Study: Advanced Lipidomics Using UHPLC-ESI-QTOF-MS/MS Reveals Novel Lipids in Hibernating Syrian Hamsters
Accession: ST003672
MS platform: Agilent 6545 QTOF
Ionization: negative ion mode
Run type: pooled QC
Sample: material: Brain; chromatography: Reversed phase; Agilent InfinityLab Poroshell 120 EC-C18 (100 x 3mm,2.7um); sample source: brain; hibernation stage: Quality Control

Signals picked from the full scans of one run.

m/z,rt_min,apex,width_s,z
574.972,17.99,2.4e3,4,-
306.996,17.99,2.4e3,4,-
698.963,17.99,2.3e3,3,1
844.604,17.99,2.2e3,2,1
816.575,17.99,2.2e3,4,1
780.966,17.99,2.0e3,3,-
553.005,17.99,2.0e3,7,-
1039.925,17.99,1.6e3,5,1
388.998,17.99,1.4e3,5,-
188.898,17.99,1.3e3,2,-
185.898,17.99,1.3e3,2,-
224.912,17.99,1.3e3,3,-
186.897,17.99,1.1e3,3,-
822.956,17.99,1.1e3,3,-
328.964,17.99,1.0e3,3,-
676.997,17.99,1.0e3,7,-
390.891,17.99,9.4e2,3,-
830.591,17.99,9.2e2,2,-
181.071,17.99,8.2e2,4,-
308.888,17.99,8.0e2,2,-
1019.028,17.99,7.7e2,2,-
123.968,18.00,3.7e3,4,-
1020.025,18.00,2.9e3,3,1
120.923,18.00,2.8e3,6,-
410.966,18.00,2.5e3,4,-
187.096,18.00,1.7e3,34,-
204.972,18.00,1.3e3,3,-
117.019,18.00,1.2e3,9,-
598.913,18.00,9.4e2,3,-
534.957,18.00,9.1e2,2,-
762.918,18.00,9.0e2,3,-
516.909,18.00,8.2e2,2,-
145.049,18.00,8.2e2,22,-
111.043,18.00,7.9e2,4,-
886.908,18.00,7.9e2,3,-
126.058,18.00,4.6e3,3,-
268.928,18.00,1.6e3,3,-
616.960,18.00,1.2e3,3,-
142.940,18.00,1.1e3,2,-
680.915,18.00,1.1e3,3,-
